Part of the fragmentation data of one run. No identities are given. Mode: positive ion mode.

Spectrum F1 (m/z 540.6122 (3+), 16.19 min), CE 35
{"masses": [183.3060,201.2473,245.1903,268.2180,342.3762,348.7727,377.0553,378.1091,397.1314,407.1980,414.2609,443.3003,472.1696,497.7963,522.1622,582.5916,660.4803,736.4589],
 "heights": [11,16,12,14,15,21,15,100,11,34,21,29,14,16,28,37,20,100]}

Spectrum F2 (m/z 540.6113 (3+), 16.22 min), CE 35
{"masses": [231.4868,251.1336,334.3347,359.7310,378.0939,378.9531,384.9984,408.2464,409.4274,436.1213,459.1282,460.2458,495.0217,501.0728,523.0812,629.2224,736.4559,877.6087],
 "heights": [12,15,13,27,29,34,20,17,36,17,40,11,30,11,29,13,100,17]}

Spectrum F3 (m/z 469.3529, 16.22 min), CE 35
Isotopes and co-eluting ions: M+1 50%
{"masses": [163.0314,205.2262,278.0340,284.1377,306.9291,323.2451,331.3230,351.2367,355.2417,379.2198,411.4407,423.1078,424.2755,425.2981,451.1654,452.1494,454.2097,457.6562],
 "heights": [19,17,23,29,85,19,30,27,28,46,22,35,100,26,54,29,24,49]}

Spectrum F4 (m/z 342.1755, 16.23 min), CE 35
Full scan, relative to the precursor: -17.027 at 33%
{"masses": [117.1125,163.0414,274.0428,323.6611,324.7466],
 "heights": [27,82,22,9,100]}

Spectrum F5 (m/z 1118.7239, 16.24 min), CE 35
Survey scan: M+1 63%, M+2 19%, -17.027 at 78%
{"masses": [650.4871,669.4608,740.7394,1008.6888],
 "heights": [20,26,84,100]}

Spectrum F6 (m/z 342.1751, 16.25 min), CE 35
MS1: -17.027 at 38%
{"masses": [163.0085,179.9695,274.0953,323.7434,324.6885],
 "heights": [96,3,26,12,100]}

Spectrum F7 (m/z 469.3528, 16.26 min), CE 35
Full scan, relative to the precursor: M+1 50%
{"masses": [282.0897,297.9752,306.3164,307.2880,332.1380,337.1327,344.4080,357.0770,363.2772,371.2531,396.6665,415.8219,429.9861,443.5253,448.5182,450.9641,453.1606,460.0253],
 "heights": [11,9,16,22,22,14,11,15,9,17,11,37,17,26,14,22,13,100]}

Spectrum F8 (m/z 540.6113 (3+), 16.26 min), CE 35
{"masses": [207.8613,268.0952,272.1430,301.0328,332.0174,334.0817,335.4929,360.4383,378.0911,408.0772,479.9140,482.9111,485.9225,512.3782,522.3113,524.2744,736.3401,994.3936],
 "heights": [17,22,13,18,8,66,9,22,100,10,14,15,8,16,31,11,52,9]}

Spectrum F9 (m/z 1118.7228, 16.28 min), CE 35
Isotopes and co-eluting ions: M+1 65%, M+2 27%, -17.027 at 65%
{"masses": [440.3113,681.2476,787.3577],
 "heights": [70,100,23]}

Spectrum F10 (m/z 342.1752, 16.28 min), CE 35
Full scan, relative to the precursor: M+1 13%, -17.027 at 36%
{"masses": [162.9476,180.0750,274.0964,324.6889],
 "heights": [82,3,13,100]}

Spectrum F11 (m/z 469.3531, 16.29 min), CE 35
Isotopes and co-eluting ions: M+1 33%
{"masses": [172.0865,195.1080,199.1521,217.1176,277.0706,307.1059,332.9958,339.1644,350.0628,351.3809,412.3452,424.3113,438.4116,451.1117,452.1386,457.1428,458.2401,460.5615],
 "heights": [37,64,26,48,26,31,69,35,42,40,96,40,27,69,50,40,31,100]}

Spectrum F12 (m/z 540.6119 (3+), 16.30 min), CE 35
{"masses": [204.9400,357.5046,378.1619,391.2510,407.1953,419.0464,422.1764,426.8796,441.7971,485.5254,522.3056,523.1674,525.8801,532.4843,723.7849,736.2738,914.6972,975.6197],
 "heights": [22,20,98,26,16,18,24,12,22,14,16,100,25,27,17,25,15,27]}

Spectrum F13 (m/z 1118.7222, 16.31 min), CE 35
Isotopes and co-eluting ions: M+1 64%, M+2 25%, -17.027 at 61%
{"masses": [631.3069,648.1545,667.4531,989.3528,1086.6265],
 "heights": [28,11,18,26,100]}

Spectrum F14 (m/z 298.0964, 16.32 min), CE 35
{"masses": [136.1658,163.0974,253.1378],
 "heights": [100,6,6]}

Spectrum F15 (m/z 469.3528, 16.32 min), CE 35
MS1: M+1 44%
{"masses": [146.8631,306.2001,307.1499,337.9283,341.2884,383.3568,402.0615,406.4373,410.3390,420.6801,423.2031,424.0373,425.0132,427.8802,431.0832,439.3173,451.0219,452.4737],
 "heights": [36,100,36,30,48,60,35,46,21,51,25,24,43,46,25,32,30,26]}

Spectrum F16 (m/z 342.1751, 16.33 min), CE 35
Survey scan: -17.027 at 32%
{"masses": [117.1518,162.1984,163.0545,180.1765,274.0980,278.0811,279.0919,297.0941,300.8351,311.9010,322.7452,324.2689,324.9520,325.9264,333.1537],
 "heights": [25,13,99,8,100,3,5,11,2,2,3,74,88,2,3]}

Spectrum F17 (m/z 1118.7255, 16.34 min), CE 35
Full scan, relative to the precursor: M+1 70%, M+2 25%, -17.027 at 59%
{"masses": [339.2755,607.5757,746.4542,1001.8157,1005.7092,1088.8293,1089.8933,1100.2706],
 "heights": [41,15,18,20,34,100,32,57]}

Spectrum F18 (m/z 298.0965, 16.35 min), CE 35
{"masses": [136.0853,163.0349,253.0953],
 "heights": [100,6,4]}

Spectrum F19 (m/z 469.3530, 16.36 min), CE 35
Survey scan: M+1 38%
{"masses": [235.2247,306.0435,306.8707,323.2353,331.1114,341.3067,364.1669,405.8902,420.2755,422.6595,428.9898,433.3020,436.8062,441.0476,443.4290,450.9288,452.3706,453.7752],
 "heights": [33,40,55,70,28,28,38,59,19,100,41,21,72,48,25,71,20,43]}

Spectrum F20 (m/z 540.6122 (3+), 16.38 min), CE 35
{"masses": [207.1528,209.1666,245.1229,310.0480,394.8444,396.1666,421.5379,458.8251,459.5702,464.6301,495.2963,509.4504,522.1376,635.9481,671.0364,703.2230,736.2623,1181.4414],
 "heights": [11,12,20,16,15,15,16,30,17,10,41,24,16,29,25,26,100,22]}

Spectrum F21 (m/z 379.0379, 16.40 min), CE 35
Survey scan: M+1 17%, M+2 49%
{"masses": [309.9901,310.9884],
 "heights": [30,100]}

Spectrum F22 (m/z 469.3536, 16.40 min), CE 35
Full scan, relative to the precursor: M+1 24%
{"masses": [194.1455,197.0281,252.1247,267.1870,296.1929,306.2000,307.0560,379.2096,389.4416,409.1652,413.2884,422.6610,425.1478,428.9478,446.4085,450.8401,459.7014,460.3042],
 "heights": [24,10,12,15,11,44,9,15,14,17,15,31,13,11,9,100,30,15]}

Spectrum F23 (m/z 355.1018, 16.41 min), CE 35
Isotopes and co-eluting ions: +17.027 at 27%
{"masses": [145.0675,163.0536],
 "heights": [3,100]}

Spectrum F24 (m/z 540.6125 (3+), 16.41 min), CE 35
{"masses": [273.2325,377.3759,378.1508,399.1399,411.2643,412.2688,458.3881,491.2453,498.0052,503.9959,522.2362,523.1933,524.9781,644.0132,681.6505,722.3109,736.5157,966.6163],
 "heights": [11,17,29,16,16,22,17,35,42,16,44,56,42,31,14,34,100,12]}

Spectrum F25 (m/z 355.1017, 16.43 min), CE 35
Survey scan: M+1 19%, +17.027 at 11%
{"masses": [145.1566,163.1072],
 "heights": [4,100]}

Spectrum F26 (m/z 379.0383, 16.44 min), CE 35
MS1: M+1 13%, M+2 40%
{"masses": [309.9357,310.9216],
 "heights": [30,100]}

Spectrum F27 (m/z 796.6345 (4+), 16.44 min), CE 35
{"masses": [490.2755,619.3965,690.4155,719.2126,759.5942,768.0596,768.7272,774.2482,777.3244,825.1870,826.1470,850.1390,864.3437,865.4440,899.0479,938.5992,993.4631,994.5566],
 "heights": [20,32,46,44,26,30,100,48,55,20,24,25,56,24,42,21,46,19]}

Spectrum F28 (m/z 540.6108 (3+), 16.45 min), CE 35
{"masses": [244.1649,295.4534,360.0457,377.8027,393.1269,394.8585,397.1084,407.9670,410.0265,444.4167,472.0061,493.5966,509.2413,521.8290,522.8852,643.8471,727.1331,736.4116],
 "heights": [13,13,21,12,15,21,18,18,26,29,13,21,15,53,27,27,65,100]}

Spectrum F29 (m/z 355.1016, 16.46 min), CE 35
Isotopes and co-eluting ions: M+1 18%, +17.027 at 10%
{"masses": [145.0823,163.0401],
 "heights": [4,100]}

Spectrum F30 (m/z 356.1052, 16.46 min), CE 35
{"masses": [145.0771,146.1256,163.1375,164.0906],
 "heights": [4,3,100,97]}

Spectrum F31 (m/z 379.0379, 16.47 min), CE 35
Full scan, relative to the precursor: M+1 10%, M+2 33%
{"masses": [309.9899,310.9579],
 "heights": [32,100]}

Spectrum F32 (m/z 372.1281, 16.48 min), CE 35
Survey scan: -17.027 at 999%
{"masses": [128.9273,156.1975,162.9666,168.1097,193.2330,209.9720,233.0286,255.1893,257.1121,270.8433,277.1803,311.7306,315.8946,326.9233,327.8707,344.8259,355.3795,356.2231],
 "heights": [74,45,46,63,61,40,73,59,65,37,98,67,75,64,33,39,100,89]}

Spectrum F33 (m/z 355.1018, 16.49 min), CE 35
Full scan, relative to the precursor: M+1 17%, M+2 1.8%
{"masses": [145.1231,163.0631],
 "heights": [4,100]}

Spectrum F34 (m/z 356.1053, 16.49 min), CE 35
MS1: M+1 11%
{"masses": [145.0320,146.1127,163.0653,164.0491,338.0167],
 "heights": [3,4,82,100,3]}

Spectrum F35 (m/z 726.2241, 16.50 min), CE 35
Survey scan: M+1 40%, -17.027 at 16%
{"masses": [237.2473,384.3996,448.2571,478.1211,497.0513,516.1338,528.1217,564.3823,574.1308,607.7932,624.9507,627.5654,651.4955,706.9741,707.8670],
 "heights": [15,26,18,83,14,50,9,100,20,41,84,57,29,21,64]}

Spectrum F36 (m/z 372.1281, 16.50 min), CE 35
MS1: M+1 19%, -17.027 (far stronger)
{"masses": [111.0851,146.9781,163.1264,241.1837,257.8453,265.9882,296.3691,298.1096,306.2410,326.2046,326.9005,340.3159,354.2742,354.9988,356.0730,362.7160],
 "heights": [35,19,37,42,10,31,100,9,19,26,17,14,68,58,68,23]}

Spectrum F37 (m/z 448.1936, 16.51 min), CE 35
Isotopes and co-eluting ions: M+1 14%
{"masses": [259.1612,277.2609,284.1572,301.1671,302.0635,319.1385,385.0724,388.2467,402.2707,406.2021,413.0912,430.1979,431.1761],
 "heights": [100,9,43,58,9,25,2,8,3,38,3,39,9]}

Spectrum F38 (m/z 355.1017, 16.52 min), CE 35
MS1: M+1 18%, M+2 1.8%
{"masses": [145.1447,163.0857],
 "heights": [4,100]}

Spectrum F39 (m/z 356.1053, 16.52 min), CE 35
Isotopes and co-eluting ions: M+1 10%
{"masses": [145.0460,146.0321,163.1172,164.0975],
 "heights": [3,3,83,100]}

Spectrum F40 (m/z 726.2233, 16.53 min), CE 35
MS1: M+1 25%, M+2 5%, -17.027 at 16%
{"masses": [303.3223,379.2966,383.1280,471.4419,472.3537,479.5673,534.2703,564.2626,603.4869,636.3772,637.5585,650.2953,651.2018,662.9408,681.5485,690.8388,708.0384,708.8496],
 "heights": [26,11,11,9,13,11,16,100,20,9,37,14,34,68,50,34,40,25]}

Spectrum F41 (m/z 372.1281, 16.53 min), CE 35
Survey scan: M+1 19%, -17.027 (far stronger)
{"masses": [129.1702,145.9997,149.0419,218.1687,225.1267,241.0238,259.0613,271.7540,283.8207,301.2777,311.9534,322.3251,328.9764,331.2814,337.3541,354.2206,355.1170,356.0148],
 "heights": [21,6,16,29,19,6,11,18,28,33,16,35,16,32,14,100,61,66]}

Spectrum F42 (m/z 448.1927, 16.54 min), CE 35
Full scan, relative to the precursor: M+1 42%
{"masses": [216.2115,259.1571,277.2266,284.2388,301.1606,302.1513,319.2708,385.0943,388.2426,402.2646,406.1465,413.1562,430.1714,431.2354],
 "heights": [2,100,10,54,69,9,32,2,8,7,52,4,52,13]}

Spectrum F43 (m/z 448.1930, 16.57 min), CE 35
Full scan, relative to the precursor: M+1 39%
{"masses": [259.1817,277.2313,284.1172,301.1593,301.9991,319.1989,385.0912,388.1804,402.1775,406.1905,413.1470,430.1621,431.1407],
 "heights": [100,7,48,63,8,28,3,9,3,44,3,45,13]}

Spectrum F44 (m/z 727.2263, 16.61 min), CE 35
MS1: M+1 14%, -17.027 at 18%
{"masses": [327.1537,342.0195,345.1555,352.1093,362.9318,390.8998,478.3030,515.0850,529.4199,541.5392,598.3267,612.1071,614.0994,653.4384,703.1681,709.5265],
 "heights": [4,15,50,14,5,92,20,24,8,19,5,28,100,27,12,13]}

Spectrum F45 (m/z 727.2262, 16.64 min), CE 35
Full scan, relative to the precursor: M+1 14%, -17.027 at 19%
{"masses": [273.1801,344.9483,390.9944,428.7607,449.8888,486.3978,487.1088,535.6575,565.5925,612.2706,629.0343,654.4363,666.1868,683.0081,685.7369,698.6451,709.0085,714.6862],
 "heights": [40,42,75,29,43,22,25,33,71,57,53,84,22,100,76,78,41,55]}

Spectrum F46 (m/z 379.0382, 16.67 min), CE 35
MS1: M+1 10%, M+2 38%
{"masses": [310.0604,310.9859],
 "heights": [38,100]}

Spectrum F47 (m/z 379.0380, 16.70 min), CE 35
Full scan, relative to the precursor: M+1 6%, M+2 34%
{"masses": [310.0001,310.9677],
 "heights": [29,100]}

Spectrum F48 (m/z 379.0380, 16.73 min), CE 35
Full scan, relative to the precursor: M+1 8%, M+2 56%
{"masses": [310.0543,310.9895],
 "heights": [38,100]}

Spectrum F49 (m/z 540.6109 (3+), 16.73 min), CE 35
{"masses": [307.3014,330.2292,349.4103,379.1225,396.3859,402.2905,412.8997,481.5950,503.2390,505.6882,509.7675,519.2349,520.3588,522.9271,527.5944,582.6816,583.3327,736.7102],
 "heights": [5,7,7,14,4,5,7,5,8,5,6,5,13,14,4,5,6,100]}

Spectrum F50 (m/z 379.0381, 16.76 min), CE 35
{"masses": [309.9984,310.9783],
 "heights": [30,100]}

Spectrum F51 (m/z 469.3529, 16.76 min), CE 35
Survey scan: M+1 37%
{"masses": [225.1146,251.2487,269.1986,320.1580,333.8610,338.3600,339.3201,351.1241,355.9771,378.8442,397.0960,422.7549,423.3759,428.1517,429.7336,451.1535,452.3944,467.5014],
 "heights": [19,8,24,15,13,20,8,8,19,29,38,14,10,10,40,100,25,11]}

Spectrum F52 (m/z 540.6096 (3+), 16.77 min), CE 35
{"masses": [241.4066,291.8893,327.3071,330.0441,350.9964,379.0275,392.9026,441.0657,444.4098,453.1149,458.2193,472.0842,517.4891,523.6097,656.4061,727.5068,736.4247,745.9138],
 "heights": [11,13,4,6,8,13,4,18,17,18,21,17,6,18,5,5,100,5]}

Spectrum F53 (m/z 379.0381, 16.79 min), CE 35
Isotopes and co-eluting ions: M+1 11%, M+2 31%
{"masses": [309.9884,310.9563],
 "heights": [30,100]}

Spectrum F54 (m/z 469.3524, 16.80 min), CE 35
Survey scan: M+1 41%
{"masses": [159.0946,173.1777,235.0942,245.2782,253.1848,274.2573,328.2372,338.2152,352.3845,356.0776,397.1575,421.3440,422.9387,433.0785,450.0989,451.2747,452.3782,460.4077],
 "heights": [10,9,10,10,17,9,17,65,19,23,22,33,16,10,13,100,21,10]}

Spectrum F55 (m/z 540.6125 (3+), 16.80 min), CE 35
{"masses": [240.1991,312.2947,330.4296,409.2981,411.0592,426.2622,474.6068,482.0753,491.4821,509.1470,512.3264,518.4646,522.3241,524.4297,679.0023,679.9410,681.4965,736.4467],
 "heights": [21,13,24,16,24,30,64,55,31,9,13,40,10,23,23,29,41,100]}

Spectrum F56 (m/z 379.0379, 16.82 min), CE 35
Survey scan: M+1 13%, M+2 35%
{"masses": [309.9843,310.9452],
 "heights": [30,100]}

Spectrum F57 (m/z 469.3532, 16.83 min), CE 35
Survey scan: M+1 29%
{"masses": [320.1821,338.1461,339.1025,348.0920,355.0047,356.4005,388.1960,405.4176,417.1158,422.8267,426.1111,437.0712,443.1034,449.2495,451.3338,453.2094,458.2887,460.2899],
 "heights": [30,56,9,14,18,33,26,14,11,22,12,10,32,9,100,11,12,11]}

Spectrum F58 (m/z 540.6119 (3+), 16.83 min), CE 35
{"masses": [260.0167,343.7936,404.9442,426.1340,427.1972,435.9224,442.8948,444.3091,453.5562,464.2252,484.4103,491.3253,492.7369,495.9710,498.0684,525.2798,729.2151,1136.3284],
 "heights": [24,15,37,29,37,30,15,80,83,31,28,55,18,28,15,100,20,18]}

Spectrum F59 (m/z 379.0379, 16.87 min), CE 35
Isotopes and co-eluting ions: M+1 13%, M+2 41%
{"masses": [310.0391,311.0103],
 "heights": [34,100]}

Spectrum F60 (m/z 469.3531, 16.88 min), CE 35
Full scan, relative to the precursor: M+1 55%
{"masses": [251.0521,298.0387,310.3350,325.0412,334.0619,346.2098,347.3087,370.1548,396.8432,403.1323,413.3249,425.1847,437.8331,438.9555,442.2441,447.5329,451.2217,459.7497],
 "heights": [9,12,15,10,13,11,25,15,18,35,20,16,24,18,12,10,100,39]}

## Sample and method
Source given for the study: Brassica oleracea var. capitata
MS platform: LTQ-FT (Thermo Fisher Scientific)
Sample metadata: organism: Brassica oleracea var. capitata; tissue: leaf; cultivar: Kinkei201gou
Data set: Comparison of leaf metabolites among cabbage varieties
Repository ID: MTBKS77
